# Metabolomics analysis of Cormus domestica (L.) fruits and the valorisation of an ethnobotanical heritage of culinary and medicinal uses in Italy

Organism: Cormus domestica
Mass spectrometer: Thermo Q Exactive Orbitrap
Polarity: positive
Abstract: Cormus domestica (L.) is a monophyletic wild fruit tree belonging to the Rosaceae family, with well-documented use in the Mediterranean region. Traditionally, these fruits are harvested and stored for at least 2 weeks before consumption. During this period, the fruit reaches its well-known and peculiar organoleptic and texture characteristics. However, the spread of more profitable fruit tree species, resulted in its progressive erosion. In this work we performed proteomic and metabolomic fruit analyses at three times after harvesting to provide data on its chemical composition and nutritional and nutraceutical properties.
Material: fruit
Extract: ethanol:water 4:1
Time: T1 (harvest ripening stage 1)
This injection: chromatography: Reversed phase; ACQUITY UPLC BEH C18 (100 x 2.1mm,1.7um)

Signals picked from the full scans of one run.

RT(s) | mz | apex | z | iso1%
511 | 415.2112 | 1.1e6 | 1 | 30
512 | 269.1722 | 9.4e5 | - | -
512 | 348.3258 | 3.7e6 | 1 | 27
512 | 252.2319 | 3.2e6 | 1 | 18
513 | 141.9584 | 3.0e6 | - | -
513 | 181.1221 | 2.1e6 | - | -
513 | 227.1612 | 1.4e6 | - | -
513 | 306.2637 | 1.4e6 | - | -
513 | 311.2193 | 9.6e5 | - | -
513 | 307.2241 | 6.2e6 | 1 | 19
513 | 267.2316 | 1.3e6 | - | -
513 | 203.1038 | 9.2e5 | - | -
514 | 346.3102 | 5.6e6 | 1 | 26
514 | 167.0702 | 1.1e6 | - | -
514 | 245.1146 | 7.8e6 | 1 | 14
514 | 105.0334 | 2.3e6 | - | -
514 | 263.1616 | 1.1e6 | - | -
516 | 341.1569 | 5.7e6 | 1 | 17
516 | 319.1750 | 1.0e6 | - | -
517 | 288.2895 | 3.8e6 | 1 | 18
517 | 162.9913 | 1.3e6 | - | -
517 | 265.1774 | 9.7e5 | - | -
517 | 275.1615 | 2.3e6 | 1 | 18
517 | 286.2739 | 9.2e5 | - | -
517 | 615.4034 | 2.8e6 | 1 | 39
517 | 253.1796 | 1.9e6 | 1 | 16
517 | 637.3851 | 1.5e6 | 1 | 31
517 | 327.1785 | 1.2e6 | 2 | 28
517 | 308.1852 | 1.1e6 | - | -
518 | 258.2790 | 9.8e5 | - | -
519 | 253.1408 | 6.0e6 | 1 | 11
519 | 231.1588 | 2.3e6 | 1 | 11
519 | 335.2190 | 3.5e6 | 1 | 21
519 | 313.2371 | 1.0e6 | - | -
519 | 281.1721 | 9.5e5 | - | -
519 | 129.1272 | 2.8e6 | 1 | 9
520 | 299.1616 | 5.2e6 | 1 | 19
520 | 221.1170 | 2.4e6 | 1 | 13
520 | 277.1793 | 1.5e6 | - | -
520 | 309.2053 | 1.2e6 | - | -
520 | 294.2062 | 1.0e6 | - | -
520 | 267.1564 | 1.4e6 | - | -
520 | 349.1982 | 1.3e6 | - | -
521 | 111.1167 | 3.8e6 | 1 | 9
521 | 199.1691 | 4.7e6 | 1 | 14
521 | 217.1796 | 1.1e6 | - | -
521 | 274.2738 | 2.1e6 | 1 | 16
521 | 251.1978 | 1.9e6 | 1 | 18
521 | 162.9914 | 1.3e6 | - | -
522 | 348.3258 | 4.3e6 | 1 | 25
523 | 172.1693 | 2.9e6 | 1 | 10
523 | 194.1512 | 1.0e6 | - | -
524 | 162.9914 | 1.3e6 | - | -
524 | 273.1095 | 1.1e6 | - | -
524 | 290.2840 | 1.7e6 | 1 | 20
525 | 317.2085 | 1.3e6 | 1 | 19
525 | 119.0848 | 1.1e6 | - | -
526 | 243.0957 | 2.5e6 | - | -
526 | 338.2605 | 1.9e6 | 1 | 25
526 | 628.4569 | 1.1e6 | 1 | 42
526 | 272.2582 | 9.5e5 | - | -
526 | 460.2689 | 8.6e6 | 1 | 28
526 | 474.2847 | 8.4e6 | 1 | 28
526 | 499.1635 | 3.0e6 | 1 | 28
526 | 867.3710 | 2.6e6 | 1 | 52
526 | 281.1382 | 2.2e6 | 1 | 18
526 | 523.1301 | 1.6e6 | 1 | 26
526 | 515.1358 | 1.1e6 | 1 | 32
527 | 119.0852 | 3.9e6 | 1 | 12
527 | 135.0802 | 3.8e6 | 1 | 9
527 | 846.4416 | 2.4e6 | 1 | 50
527 | 488.3003 | 2.3e6 | 1 | 31
527 | 505.1805 | 1.3e6 | 1 | 33
527 | 483.1862 | 9.3e5 | 1 | 38
527 | 476.2640 | 5.1e6 | 1 | 29
527 | 446.2535 | 3.3e6 | 1 | 27
527 | 462.2483 | 2.9e6 | 1 | 31
527 | 299.1488 | 1.0e6 | - | -
527 | 107.0854 | 1.0e6 | - | -
527 | 346.3103 | 7.7e6 | 1 | 26
527 | 444.2377 | 2.9e6 | - | -
527 | 197.1535 | 9.5e5 | - | -
528 | 614.4411 | 1.0e6 | 1 | 42
529 | 162.9915 | 1.3e6 | - | -
529 | 251.1251 | 9.1e5 | - | -
530 | 140.9523 | 7.7e6 | - | -
530 | 118.9788 | 5.5e6 | - | -
530 | 173.9847 | 4.2e6 | - | -
530 | 141.9584 | 2.8e6 | - | -
530 | 348.3257 | 5.4e6 | 1 | 24
530 | 207.1351 | 1.5e6 | - | -
530 | 249.1458 | 1.4e6 | - | -
530 | 419.2399 | 1.1e6 | 1 | 26
531 | 318.2788 | 2.3e6 | 1 | 22
531 | 227.1640 | 1.1e6 | - | -
531 | 263.1978 | 1.2e6 | - | -
531 | 223.1664 | 2.0e6 | - | -
531 | 295.2265 | 1.1e6 | - | -
532 | 335.2189 | 1.9e6 | - | -
532 | 132.9581 | 4.6e6 | - | -
532 | 323.2190 | 3.6e6 | 1 | 19
532 | 186.2214 | 1.1e6 | - | -
532 | 333.2033 | 1.0e6 | - | -
532 | 252.2295 | 6.9e6 | 1 | 16
532 | 527.3340 | 3.0e6 | 1 | 31
532 | 212.2370 | 1.5e6 | 1 | 15
532 | 231.2459 | 1.4e6 | - | -
533 | 338.2605 | 1.5e6 | 1 | 25
533 | 228.1957 | 1.4e6 | - | -
533 | 296.2195 | 2.6e6 | 1 | 17
533 | 186.1850 | 1.8e6 | - | -
533 | 267.1564 | 1.5e6 | - | -
533 | 301.2847 | 1.5e6 | - | -
534 | 151.0050 | 4.1e6 | - | -
534 | 173.9847 | 4.1e6 | - | -
534 | 162.9915 | 1.4e6 | - | -
534 | 241.1769 | 1.5e6 | - | -
534 | 361.1981 | 1.4e6 | - | -
535 | 271.2265 | 2.7e6 | 1 | 18
535 | 247.1666 | 1.2e6 | - | -
535 | 279.1928 | 8.4e6 | 1 | 18
535 | 257.2108 | 1.4e6 | 1 | 17
535 | 74.0963 | 5.9e6 | 1 | 6
535 | 237.1457 | 1.3e6 | - | -
536 | 254.2475 | 4.6e6 | 1 | 15
536 | 173.9846 | 3.9e6 | - | -
536 | 265.1771 | 1.8e6 | 1 | 16
537 | 141.9584 | 2.4e6 | - | -
537 | 249.1822 | 7.8e6 | 1 | 16
537 | 191.1792 | 1.5e6 | 1 | 16
537 | 209.1897 | 1.2e6 | - | -
537 | 135.1166 | 1.0e6 | - | -
537 | 347.1251 | 9.9e5 | - | -
537 | 153.1272 | 9.8e5 | - | -
537 | 198.1850 | 9.8e5 | - | -
538 | 299.1616 | 7.3e6 | 1 | 19
538 | 221.1170 | 2.8e6 | 1 | 13
538 | 294.2062 | 2.4e6 | 1 | 21
538 | 337.2346 | 1.3e6 | 1 | 21
538 | 283.1877 | 1.5e6 | - | -
538 | 173.9847 | 4.0e6 | - | -
538 | 338.2604 | 1.9e6 | 1 | 24
538 | 251.1614 | 1.4e6 | - | -
538 | 162.9914 | 1.4e6 | - | -
539 | 319.2241 | 6.6e6 | 1 | 19
539 | 297.2422 | 3.3e6 | 1 | 20
539 | 267.1564 | 1.3e6 | - | -
540 | 415.2111 | 3.6e6 | 1 | 28
540 | 289.1792 | 1.0e6 | - | -
540 | 333.2033 | 9.7e5 | - | -
540 | 173.9847 | 3.7e6 | - | -
540 | 149.0959 | 3.2e6 | 1 | 9
540 | 311.1613 | 1.2e6 | 1 | 27
540 | 359.2400 | 6.1e6 | 1 | 18
540 | 230.2476 | 6.1e6 | 1 | 14
540 | 354.2846 | 3.0e6 | 1 | 24
540 | 453.1669 | 1.9e6 | 1 | 25
541 | 335.2190 | 2.6e6 | 1 | 18
542 | 102.1276 | 5.6e6 | - | -
542 | 259.1666 | 1.6e6 | - | -
542 | 162.9913 | 1.4e6 | - | -
542 | 135.1166 | 9.9e5 | - | -
542 | 269.1720 | 1.1e6 | - | -
543 | 249.1822 | 8.4e6 | 1 | 15
543 | 318.2788 | 4.5e6 | 1 | 22
543 | 325.1981 | 1.8e6 | 1 | 18
543 | 209.1534 | 9.7e5 | - | -
543 | 141.9584 | 2.4e6 | - | -
543 | 191.1792 | 1.7e6 | - | -
543 | 209.1897 | 1.2e6 | - | -
543 | 223.2053 | 1.1e6 | - | -
543 | 84.9595 | 8.5e6 | - | -
543 | 338.2607 | 2.6e6 | 1 | 26
543 | 221.1896 | 9.9e5 | - | -
544 | 173.9847 | 3.9e6 | - | -
544 | 144.9480 | 2.8e6 | - | -
544 | 513.2303 | 1.3e6 | - | -
544 | 274.2735 | 1.2e6 | - | -
544 | 348.3256 | 5.2e6 | - | -
544 | 76.0737 | 2.9e6 | - | -
544 | 91.0524 | 2.8e6 | - | -
544 | 305.3214 | 2.1e6 | - | -
544 | 212.2369 | 3.0e6 | 1 | 16
545 | 241.1771 | 4.9e6 | 1 | 16
545 | 76.0737 | 3.0e6 | - | -
545 | 183.1352 | 2.3e6 | - | -
545 | 134.0962 | 1.4e6 | - | -
545 | 349.3283 | 1.3e6 | - | -
545 | 283.2826 | 2.6e6 | - | -
546 | 506.3838 | 1.3e6 | 1 | 33
546 | 309.2055 | 1.1e6 | - | -
546 | 471.3464 | 9.1e6 | 1 | 35
546 | 453.3359 | 2.4e6 | 1 | 32
546 | 579.3270 | 1.6e6 | 1 | 33
546 | 605.3354 | 1.5e6 | 1 | 43
546 | 292.2241 | 1.5e6 | - | -
546 | 339.2141 | 1.2e6 | - | -
546 | 425.3411 | 9.8e5 | 1 | 39
547 | 294.2400 | 1.0e6 | - | -
547 | 325.1981 | 2.7e6 | 1 | 19
